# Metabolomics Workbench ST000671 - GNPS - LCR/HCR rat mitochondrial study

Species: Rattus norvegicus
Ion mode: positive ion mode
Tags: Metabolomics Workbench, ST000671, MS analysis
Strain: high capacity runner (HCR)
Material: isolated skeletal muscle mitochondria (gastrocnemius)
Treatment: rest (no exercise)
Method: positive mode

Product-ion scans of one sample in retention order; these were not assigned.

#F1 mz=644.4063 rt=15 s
73.0265|0.22 87.0412|0.16 89.0567|0.59 124.0748|0.22 133.0797|1.00 146.0874|0.17
177.1038|0.86 199.1153|0.18 221.1273|0.40 243.1403|0.15 265.1521|0.21 309.1765|0.15
642.6465|0.26 642.7366|0.21

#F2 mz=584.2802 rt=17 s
73.0268|0.25 87.0422|0.16 89.0560|0.76 102.0633|0.17 124.0737|0.21 133.0797|1.00
146.0869|0.22 177.1033|0.71 199.1156|0.19 221.1280|0.43 265.1519|0.18 309.1751|0.20
575.8173|0.19 582.6133|0.16

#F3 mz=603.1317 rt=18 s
73.0295|0.26 87.0467|0.21 89.0609|0.68 102.0689|0.18 124.0810|0.25 133.0855|1.00
155.0989|0.21 177.1113|1.00 199.1239|0.17 221.1370|0.39 243.1499|0.24 265.1632|0.27
520.3290|0.18 603.1329|0.18

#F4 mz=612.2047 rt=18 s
73.0300|0.25 89.0611|0.74 124.0809|0.31 131.0689|0.16 133.0847|1.00 155.0975|0.19
177.1125|0.79 199.1248|0.21 221.1407|0.49 243.1502|0.18 265.1672|0.20 309.1894|0.25
591.3558|0.19 612.2037|0.20

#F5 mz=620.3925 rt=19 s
73.0302|0.24 89.0608|0.63 102.0687|0.16 124.0808|0.16 133.0856|1.00 146.0936|0.18
177.1116|0.86 221.1383|0.40 243.1501|0.15 265.1642|0.24 618.6604|0.31 618.7544|0.19
618.8461|0.15 620.3865|0.47

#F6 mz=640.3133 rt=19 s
73.0302|0.18 89.0608|0.70 102.0677|0.17 124.0816|0.30 133.0865|1.00 146.0935|0.22
177.1127|0.79 199.1236|0.24 221.1389|0.52 265.1632|0.28 547.3358|0.17 638.5829|0.21
638.6689|0.27 640.3172|0.25

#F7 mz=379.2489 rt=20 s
73.0267|0.07 89.0566|0.38 124.0743|0.05 133.0802|0.48 155.0913|0.07 177.1034|0.33
199.1167|0.11 221.1289|0.17 243.1411|0.06 265.1539|0.09 362.2072|1.00 362.7058|0.06
370.7203|0.90 371.2198|0.08

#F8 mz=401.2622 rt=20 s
73.0305|0.06 89.0609|0.32 124.0813|0.05 133.0856|0.46 155.0988|0.08 177.1115|0.28
199.1252|0.09 221.1387|0.16 243.1503|0.07 265.1646|0.08 309.1905|0.05 384.2353|0.88
392.7486|1.00 401.2626|0.74

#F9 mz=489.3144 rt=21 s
73.0301|0.02 89.0613|0.15 133.0864|0.20 177.1125|0.13 221.1371|0.08 243.1499|0.03
265.1636|0.05 309.1907|0.04 353.2165|0.04 397.2448|0.03 472.2856|0.21 480.7997|0.73
481.3024|0.03 489.3124|1.00

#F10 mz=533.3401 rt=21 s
89.0605|0.09 133.0867|0.15 155.1000|0.03 177.1114|0.08 199.1234|0.04 221.1382|0.07
309.1956|0.04 397.2492|0.03 406.2307|0.03 502.8132|0.03 516.3136|0.10 524.8268|0.40
531.5571|0.05 533.3393|1.00

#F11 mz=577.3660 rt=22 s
89.0621|0.06 133.0849|0.13 136.9398|0.08 177.1100|0.07 221.1351|0.04 234.9196|0.07
256.9847|0.03 381.0763|0.04 419.0339|0.31 517.0101|0.30 528.2222|0.06 560.3433|0.08
568.8542|0.40 577.3644|1.00

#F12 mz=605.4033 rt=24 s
89.0613|0.06 133.0872|0.13 177.1115|0.09 221.1380|0.06 265.1660|0.03 409.1844|0.05
459.2813|0.06 503.3126|0.03 547.3424|0.05 556.2651|0.04 564.3533|0.03 596.8922|0.35
597.3932|0.03 605.4030|1.00

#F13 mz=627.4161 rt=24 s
89.0607|0.05 133.0862|0.10 177.1109|0.07 221.1367|0.05 388.2585|0.04 459.2794|0.04
503.3084|0.04 529.2382|0.89 547.3366|0.04 578.2711|0.04 591.3604|0.05 608.3825|0.05
618.9041|0.28 627.4162|1.00

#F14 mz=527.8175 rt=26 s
89.0609|0.06 133.0864|0.08 177.1110|0.04 277.1082|0.04 284.1436|0.03 309.1970|0.03
321.1307|0.08 365.1584|0.12 409.1838|0.11 453.2086|0.10 497.2329|0.19 511.2258|0.04
519.3029|0.34 527.8178|1.00

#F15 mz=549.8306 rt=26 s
89.0611|0.04 133.0875|0.08 177.1128|0.05 240.1160|0.04 284.1404|0.03 321.1324|0.05
365.1568|0.09 409.1830|0.08 453.2077|0.08 497.2368|0.15 511.2212|0.04 541.2617|0.17
541.3140|0.29 549.8284|1.00

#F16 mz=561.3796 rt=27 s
89.0608|0.05 133.0856|0.10 177.1120|0.08 221.1375|0.05 283.1729|0.02 309.1912|0.03
371.2261|0.03 415.2495|0.03 459.2764|0.04 503.3066|0.04 520.3329|0.04 544.3508|0.06
552.8661|0.32 561.3757|1.00

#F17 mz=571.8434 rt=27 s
133.0826|0.04 177.1114|0.04 240.1135|0.03 277.1041|0.02 284.1448|0.03 309.1837|0.03
365.1593|0.06 409.1852|0.06 453.2073|0.06 497.2338|0.07 507.2677|0.02 541.2596|0.09
563.3269|0.18 571.8387|1.00

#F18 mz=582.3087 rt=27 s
177.1134|0.01 510.3004|0.01 538.2896|0.01 573.8289|0.01 580.5359|0.01 582.3026|1.00

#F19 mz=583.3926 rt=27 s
89.0595|0.05 133.0856|0.12 177.1120|0.07 221.1383|0.05 309.1938|0.03 327.2014|0.04
371.2284|0.03 503.3011|0.03 520.3317|0.04 564.3534|0.04 566.3607|0.04 574.8763|0.28
575.3865|0.04 583.3903|1.00

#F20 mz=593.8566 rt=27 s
89.0598|0.03 133.0871|0.05 177.1124|0.03 353.2196|0.03 365.1554|0.04 409.1886|0.07
497.2296|0.04 541.2515|0.06 541.2717|0.04 555.2543|0.04 576.3777|0.05 585.2872|0.10
585.3398|0.19 593.8564|1.00

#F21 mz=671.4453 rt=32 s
89.0605|0.04 133.0864|0.09 177.1117|0.06 221.1379|0.03 277.2169|0.02 309.1896|0.02
520.3245|0.02 547.3292|0.03 591.3614|0.02 608.3873|0.02 652.4111|0.03 662.9303|0.19
663.4311|0.03 671.4437|1.00

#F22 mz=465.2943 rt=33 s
57.0731|0.03 89.0605|0.03 103.0400|0.03 117.0220|0.03 121.0645|0.03 133.0860|0.04
161.0459|0.04 177.1080|0.03 235.1136|0.03 277.2191|0.08 333.2336|0.03 400.7148|0.09
456.7762|0.10 465.2925|1.00

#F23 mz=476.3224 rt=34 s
89.0604|0.03 121.0641|0.03 133.0851|0.07 147.0792|0.02 165.0901|0.03 177.1094|0.03
177.1254|0.07 221.1532|0.11 265.1791|0.06 371.2399|0.02 403.2339|0.05 459.2927|0.61
474.8082|0.01 476.3184|1.00

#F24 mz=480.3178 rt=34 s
57.0723|0.04 89.0615|0.04 103.0397|0.06 121.0664|0.04 133.0866|0.05 147.0769|0.04
233.1905|0.06 277.2151|0.10 315.2101|0.03 415.7405|0.12 429.2322|0.04 463.2746|0.03
471.8043|0.16 480.3150|1.00

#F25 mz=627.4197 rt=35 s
89.0608|0.06 133.0854|0.10 177.1117|0.07 221.1375|0.04 415.2555|0.03 459.2824|0.03
503.3063|0.03 520.3318|0.02 547.3305|0.03 564.3591|0.03 591.3592|0.03 608.3846|0.04
618.9031|0.25 627.4160|1.00

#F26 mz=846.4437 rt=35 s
119.0855|0.11 135.0800|0.03 281.1372|0.06 415.2106|1.00 432.2369|0.41 846.4358|0.25

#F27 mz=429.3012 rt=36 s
57.0752|0.10 87.0473|0.10 89.0613|0.21 133.0853|0.34 147.0783|0.13 177.1145|0.18
195.1201|0.10 221.1338|0.10 239.1461|0.26 293.2037|0.14 371.2301|0.14 412.2735|0.44
420.7889|0.78 429.3005|1.00

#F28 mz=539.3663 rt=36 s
89.0606|0.09 133.0858|0.17 177.1125|0.11 221.1394|0.06 327.2028|0.05 371.2277|0.06
415.2557|0.04 459.2809|0.04 474.7914|0.05 503.3067|0.05 522.3436|0.07 530.8537|0.45
531.3556|0.05 539.3667|1.00

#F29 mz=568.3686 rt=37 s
87.0462|0.02 89.0610|0.04 121.0654|0.03 131.0700|0.02 133.0852|0.06 165.0901|0.03
175.0973|0.02 177.1107|0.04 233.1921|0.05 277.2152|0.06 503.7950|0.08 559.8568|0.34
560.3547|0.03 568.3668|1.00

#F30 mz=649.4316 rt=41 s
89.0607|0.04 133.0870|0.08 177.1126|0.06 221.1399|0.03 459.2794|0.02 503.3063|0.02
520.3287|0.02 547.3261|0.02 591.3567|0.02 608.3831|0.02 632.4003|0.03 640.9192|0.16
641.4192|0.02 649.4283|1.00

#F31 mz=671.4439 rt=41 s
89.0609|0.03 133.0865|0.08 177.1122|0.05 221.1359|0.03 265.1638|0.02 459.2775|0.02
503.3023|0.02 564.3568|0.01 591.3548|0.02 608.3843|0.03 652.4080|0.03 662.9279|0.14
663.4278|0.02 671.4415|1.00

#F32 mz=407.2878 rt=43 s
57.0733|0.20 89.0607|0.22 121.0663|0.17 133.0856|0.32 147.0805|0.14 177.1152|0.18
233.1893|0.15 239.1468|0.13 277.2169|0.11 293.2054|0.11 327.2019|0.14 390.2593|0.30
398.7792|0.90 407.2870|1.00

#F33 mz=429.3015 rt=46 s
57.0729|0.23 89.0606|0.19 121.0646|0.24 133.0856|0.26 147.0798|0.08 165.0901|0.14
177.1122|0.15 209.1176|0.07 233.1892|0.16 277.2172|0.19 356.2126|0.10 364.7270|0.30
420.7887|0.88 429.3026|1.00

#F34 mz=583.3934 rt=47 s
89.0608|0.04 121.0643|0.02 133.0852|0.07 147.0812|0.02 165.0913|0.02 177.1129|0.06
221.1384|0.02 233.1903|0.05 277.2180|0.08 353.2196|0.02 518.8175|0.06 574.8798|0.22
575.3781|0.03 583.3922|1.00

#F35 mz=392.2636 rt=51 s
57.0725|0.13 87.0446|0.11 89.0609|0.15 121.0611|0.03 133.0839|0.04 135.0753|0.06
147.0799|0.04 177.1178|0.04 233.1802|0.06 233.1941|0.08 277.2093|0.18 327.6770|0.23
383.7508|0.56 392.2644|1.00

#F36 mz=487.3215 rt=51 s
57.0733|0.15 121.0660|0.20 133.0850|0.15 147.0731|0.11 165.0926|0.19 177.1054|0.16
191.0908|0.14 233.1953|0.11 235.1240|0.12 277.2174|0.41 321.2368|0.22 422.7357|0.53
469.7916|0.16 478.7916|1.00

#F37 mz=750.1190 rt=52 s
59.0648|0.50 133.0847|0.28 177.1101|0.33 275.2055|0.41 277.2139|0.20 705.4585|0.33
733.4104|0.50 733.4737|1.00 735.4976|0.22

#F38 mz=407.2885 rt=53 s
57.0728|0.24 89.0608|0.15 121.0651|0.24 133.0855|0.20 147.0817|0.07 165.0904|0.16
177.1120|0.13 209.1168|0.08 233.1883|0.15 277.2171|0.19 342.7147|0.18 398.7757|0.85
399.2805|0.06 407.2891|1.00

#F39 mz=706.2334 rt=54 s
59.0614|0.68 133.0861|0.52 175.1064|0.89 177.1109|0.45 233.1959|0.34 277.2138|1.00
671.3515|0.78 689.4480|0.20 704.2505|0.20

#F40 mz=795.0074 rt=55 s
59.0652|0.03 133.0836|0.10 233.1855|0.31 277.2209|0.15 779.4938|0.25 779.5119|1.00

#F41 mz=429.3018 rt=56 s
57.0729|0.23 89.0607|0.17 121.0649|0.21 133.0853|0.23 165.0906|0.16 177.1125|0.14
209.1172|0.07 221.1383|0.06 233.1896|0.14 277.2173|0.20 356.2119|0.07 364.7243|0.32
420.7880|0.84 429.3014|1.00

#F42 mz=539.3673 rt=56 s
57.0722|0.03 89.0604|0.07 121.0638|0.05 133.0859|0.10 165.0919|0.03 175.0959|0.03
177.1120|0.06 221.1369|0.03 233.1879|0.06 277.2144|0.09 321.2412|0.02 474.7882|0.13
530.8497|0.38 539.3640|1.00

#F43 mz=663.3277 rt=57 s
131.0682|0.03 177.1085|0.09 233.1873|0.08 257.1913|0.03 277.2159|0.18 309.1948|0.12
321.2380|0.08 535.2847|0.08 535.3094|0.05 646.4158|0.09 647.4326|1.00

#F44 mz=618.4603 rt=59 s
59.0634|0.14 87.0431|0.03 89.0628|0.21 133.0846|0.14 177.1059|0.04 233.1921|0.07
275.1955|0.05 319.2253|0.22 461.2415|0.07 601.3873|1.00 603.4144|0.46

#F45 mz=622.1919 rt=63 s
89.0610|0.08 133.0861|0.16 134.0897|0.06 177.1116|0.10 233.1904|0.09 234.1937|0.10
277.2169|0.17 278.2197|0.19 279.2227|0.07 322.2463|0.06 492.2878|0.11 493.2918|0.11
604.4139|0.47 605.4167|1.00

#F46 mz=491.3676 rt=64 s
89.0614|0.02 121.0635|0.03 122.0691|0.02 133.0855|0.02 135.0898|0.02 165.0894|0.03
211.1185|0.04 235.1932|0.06 279.2242|0.05 360.2107|0.04 361.2153|0.10 362.2169|0.14
474.3384|0.59 491.3664|1.00

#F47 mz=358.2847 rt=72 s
57.0735|0.08 89.0602|0.06 121.0658|0.25 122.0669|0.20 123.0728|0.11 165.0905|0.16
166.0949|0.21 167.0955|0.17 211.1215|0.07 227.1281|0.23 228.1304|0.94 229.1327|0.92
341.2606|0.29 358.2872|1.00

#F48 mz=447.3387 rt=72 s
89.0624|0.04 122.0677|0.05 133.0869|0.04 165.0893|0.04 166.0934|0.05 211.1244|0.03
234.1939|0.03 278.2174|0.03 279.2236|0.05 316.1848|0.09 317.1866|0.32 318.1890|0.32
430.3140|1.00 447.3416|0.94

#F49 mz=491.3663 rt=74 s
89.0604|0.02 133.0843|0.02 165.0904|0.02 166.0932|0.02 234.1875|0.02 278.2176|0.02
279.2228|0.02 280.2267|0.03 360.2083|0.02 361.2133|0.10 362.2143|0.13 473.3383|0.02
474.3390|0.47 491.3640|1.00

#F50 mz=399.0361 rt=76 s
60.0848|0.04 89.0602|0.04 121.0667|0.08 227.1320|0.14 271.1514|0.55 277.2183|0.08
383.2794|1.00

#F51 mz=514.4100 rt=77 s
88.1132|0.40 177.1175|0.03 197.1191|0.02 497.3307|0.02 497.3615|0.03 514.4092|1.00

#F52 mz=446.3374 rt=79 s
121.0655|0.05 133.0857|0.04 134.0890|0.04 165.0902|0.05 166.0917|0.03 211.1198|0.04
277.2150|0.03 278.2159|0.05 315.1764|0.07 316.1823|0.24 317.1857|0.42 373.2513|0.04
429.3100|0.77 446.3373|1.00

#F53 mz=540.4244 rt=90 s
55.0594|0.01 57.0736|0.01 77.0403|0.01 83.0894|0.01 89.0588|0.01 100.1141|0.14
119.0777|0.01 121.0661|0.03 133.0835|0.01 133.0940|0.01 233.1930|0.01 277.2214|0.01
531.8691|0.03 540.4269|1.00

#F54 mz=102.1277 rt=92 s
58.0708|0.03 60.0477|0.38 60.0839|0.24 102.1297|1.00

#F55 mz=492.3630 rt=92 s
89.0572|0.02 89.0645|0.06 133.0884|0.04 177.1113|0.24 384.2345|0.80 392.7549|0.63
475.3324|0.10 475.3509|0.10 492.3636|1.00

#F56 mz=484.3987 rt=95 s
88.1116|0.38 89.0573|0.02 102.1297|0.07 161.1028|0.03 271.1483|0.03 273.2137|0.03
273.2277|0.03 355.2145|0.05 467.3333|0.28 484.3972|1.00

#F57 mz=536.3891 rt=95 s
89.0608|0.09 133.0882|0.12 177.1098|0.09 221.1422|0.03 265.1634|0.04 281.0460|0.04
309.1884|0.03 406.2597|0.03 428.2534|0.02 428.2687|0.07 436.7747|0.33 437.2667|0.03
519.3798|0.02 536.3878|1.00

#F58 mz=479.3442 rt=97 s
57.0736|0.05 113.1367|0.01 133.0817|0.02 165.0915|0.09 177.1094|0.04 289.2478|0.08
333.2726|0.02 386.7393|0.12 406.1157|0.14 414.7625|0.04 462.2047|0.08 470.8248|0.03
479.3428|1.00

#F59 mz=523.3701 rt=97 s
57.0736|0.02 89.0658|0.04 121.0702|0.01 123.0012|0.02 133.0866|0.06 135.0789|0.01
175.0894|0.01 333.2868|0.03 430.7739|0.02 458.8124|0.06 486.8310|0.07 503.3022|0.01
514.8588|0.14 523.3712|1.00

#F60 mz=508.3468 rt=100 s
57.0705|0.02 57.0765|0.02 121.0678|0.06 133.0847|0.08 415.7354|0.05 435.1746|0.13
443.7690|0.10 467.1707|0.11 467.1931|0.05 491.2269|0.05 491.2964|0.04 499.8351|0.30
508.3480|1.00

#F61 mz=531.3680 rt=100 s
57.0720|0.11 121.0643|0.03 133.0918|0.04 163.1102|0.02 177.1097|0.01 277.2211|0.08
359.2042|0.04 429.2843|0.06 486.3721|0.14 514.3898|0.08 515.3624|0.24 522.8496|0.09
531.3688|1.00

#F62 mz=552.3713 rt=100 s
100.1138|0.02 120.0855|0.01 121.0611|0.04 133.0901|0.03 165.0809|0.03 177.1112|0.07
277.2211|0.02 279.1597|0.08 289.2552|0.01 459.7683|0.03 487.7950|0.08 543.8424|0.02
552.3683|1.00

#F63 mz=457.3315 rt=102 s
57.0721|0.03 101.0608|0.05 121.0670|0.02 133.0947|0.04 165.0850|0.01 221.1454|0.03
328.2909|0.01 364.7184|0.06 392.7560|0.03 448.8212|0.21 457.3319|1.00

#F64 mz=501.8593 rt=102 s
57.0744|0.10 101.0603|0.43 102.0629|0.11 133.0873|0.13 221.1417|0.11 400.2385|0.09
408.7511|0.19 409.2473|0.12 436.7804|0.15 437.2820|0.15 464.8147|0.15 492.8406|0.19
493.3494|0.28 501.8579|1.00

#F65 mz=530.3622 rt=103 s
89.0627|0.02 121.0658|0.02 133.0850|0.02 165.0935|0.04 177.1151|0.02 291.2377|0.02
315.1826|0.03 359.2114|0.11 437.7556|0.03 465.7886|0.04 493.8060|0.03 513.3693|0.06
513.3958|0.02 530.3672|1.00

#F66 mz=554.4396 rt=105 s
83.0857|0.04 100.1130|0.22 133.0831|0.02 554.4374|1.00

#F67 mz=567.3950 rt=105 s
87.0458|0.02 89.0596|0.03 121.0689|0.02 133.0830|0.03 135.0865|0.02 147.0776|0.02
199.1143|0.03 289.2529|0.03 474.7878|0.07 502.8257|0.10 530.8359|0.02 530.8519|0.05
558.8806|0.09 567.3951|1.00

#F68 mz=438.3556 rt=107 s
100.1128|0.11 103.0363|0.04 197.0799|0.23 309.1924|0.02 309.2128|0.08 319.1893|0.06
339.3044|0.03 403.3252|0.04 438.3597|1.00

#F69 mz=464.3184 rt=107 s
57.0726|0.08 87.0458|0.02 371.7154|0.17 399.7447|0.17 406.2487|0.03 464.3204|1.00

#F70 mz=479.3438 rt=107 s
57.0724|0.04 121.0642|0.03 147.0787|0.03 149.0932|0.03 165.0907|0.04 177.1125|0.06
209.1186|0.06 333.2775|0.03 378.2236|0.05 386.7375|0.22 414.7668|0.13 442.7993|0.17
470.8316|0.32 479.3444|1.00

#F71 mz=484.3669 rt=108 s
102.1285|0.28 133.0903|0.32 315.1750|0.37 317.2506|1.00 355.2113|0.93 467.3523|0.15

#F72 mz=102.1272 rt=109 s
58.0675|0.02 60.0472|0.55 60.0838|0.15 102.1299|1.00

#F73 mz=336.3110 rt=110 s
100.1166|0.03 151.0957|0.87 319.2818|1.00

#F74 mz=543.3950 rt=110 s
57.0760|0.09 89.0588|0.13 133.0812|0.14 177.1130|0.29 221.1334|0.11 281.0023|0.04
305.2464|0.13 428.2587|0.15 436.7801|0.49 461.2899|0.42 526.3591|0.06 526.3860|0.23
526.4100|0.17 543.4011|1.00

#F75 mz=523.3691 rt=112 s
57.0731|0.04 59.0677|0.03 121.0676|0.03 177.1099|0.05 199.1263|0.02 221.1414|0.04
221.1701|0.03 259.2068|0.02 289.2543|0.03 430.7631|0.12 458.7964|0.15 486.8276|0.18
514.8556|0.23 523.3707|1.00

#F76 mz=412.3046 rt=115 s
57.0389|0.03 100.1132|0.02 101.0603|0.33 119.0483|0.02 233.1925|0.04 283.1558|0.29
395.2814|0.01 395.2983|0.04 412.3054|1.00

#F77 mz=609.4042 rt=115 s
162.9544|0.21 184.0758|0.41 397.1989|0.19 434.2072|0.34 446.1927|0.48 446.2211|0.27
490.2276|0.29 493.2798|0.41 510.3421|0.51 510.3734|0.32 549.3016|1.00 549.3203|0.25
564.3572|0.23 603.7381|0.40

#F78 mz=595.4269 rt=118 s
89.0610|0.25 133.0869|0.27 177.1136|0.26 184.0759|0.29 283.1723|0.14 344.2231|0.12
415.2505|0.15 476.3038|0.11 503.3039|0.18 520.3417|0.18 522.3704|0.11 578.3989|0.12
586.9184|1.00 587.3958|0.16

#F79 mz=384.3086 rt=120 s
57.0709|0.04 117.0924|0.12 121.0649|0.19 133.0875|0.05 165.0917|0.08 209.1132|0.08
217.1274|0.03 227.1297|0.07 227.1409|0.05 255.1062|0.04 255.1229|0.08 255.1601|0.50
367.2841|0.19 384.3135|1.00

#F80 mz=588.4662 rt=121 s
89.0607|0.04 121.0650|0.04 133.0859|0.09 165.0909|0.06 177.1119|0.07 209.1170|0.04
221.1432|0.04 289.2530|0.10 333.2785|0.21 377.3054|0.06 403.2311|0.35 459.2971|0.09
515.3574|0.06 571.4191|1.00

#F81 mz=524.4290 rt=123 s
55.0590|0.02 83.0889|0.06 100.1111|0.24 184.0680|0.07 524.4300|1.00

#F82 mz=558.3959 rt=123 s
121.0640|0.02 163.0980|0.03 165.0900|0.03 191.0939|0.03 221.1553|0.03 315.1813|0.02
373.1850|0.14 411.2379|0.02 429.2449|0.12 485.3167|0.04 523.3563|0.06 541.3704|0.14
556.6172|0.03 558.3986|1.00

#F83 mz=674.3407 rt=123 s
117.0174|0.21 133.0849|0.22 630.2097|0.16 659.4739|0.33 674.3472|1.00

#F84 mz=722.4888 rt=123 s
89.0606|0.05 133.0857|0.14 177.1122|0.10 221.1499|0.06 333.2778|0.09 334.2842|0.09
335.2866|0.06 537.3191|0.06 592.3732|0.17 593.3802|0.33 648.4375|0.10 649.4410|0.26
704.5036|0.18 705.5026|1.00

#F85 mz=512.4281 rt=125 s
87.1016|0.03 88.1112|0.14 88.1190|0.04 104.1087|0.07 133.0912|0.06 184.0732|0.24
455.1284|0.13 455.1419|0.09 456.1385|1.00 494.3438|0.46

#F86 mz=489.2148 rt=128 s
129.0122|0.05 147.0193|0.09 241.0558|0.07 254.9840|0.09 277.2105|0.03 278.2171|0.06
321.0307|0.43 359.2052|0.09 360.2060|0.13 377.0898|1.00 433.1509|0.69 471.3305|0.17
472.3362|0.28 489.2205|0.65

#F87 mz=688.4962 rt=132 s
95.0857|0.01 113.0960|0.13 133.0860|0.01 177.1142|0.01 277.2100|0.01 397.2198|0.01
483.3617|0.01 515.3572|0.01 559.3823|0.32 576.4073|0.01 653.4567|0.01 671.4706|0.02
688.4988|1.00

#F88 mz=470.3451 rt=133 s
57.0749|0.04 103.0400|0.03 121.0642|0.10 165.0896|0.03 209.1071|0.03 209.1184|0.03
227.1251|0.08 267.1249|0.20 285.1292|0.26 323.1856|0.35 379.2407|0.29 379.2581|0.11
435.3069|0.38 470.3476|1.00

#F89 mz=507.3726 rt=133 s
133.0831|0.03 147.0196|0.09 177.1098|0.06 321.0352|0.36 322.0291|0.12 377.0874|0.20
378.0968|0.88 433.1548|0.07 434.1472|0.49 490.2230|1.00 498.8542|0.11

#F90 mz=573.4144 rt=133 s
89.0604|0.03 133.0875|0.08 177.1130|0.05 239.1472|0.02 283.1773|0.02 371.2286|0.03
453.1818|0.19 460.3136|0.02 503.2852|0.05 520.3308|0.09 547.3314|0.05 564.3633|0.05
564.9036|0.12 573.4189|1.00

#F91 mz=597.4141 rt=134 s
89.0634|0.04 133.0874|0.01 177.1112|0.03 213.0864|0.03 283.1369|0.03 532.8341|0.10
537.2006|0.04 537.2938|0.12 580.3893|0.08 588.8966|0.19 597.4128|1.00
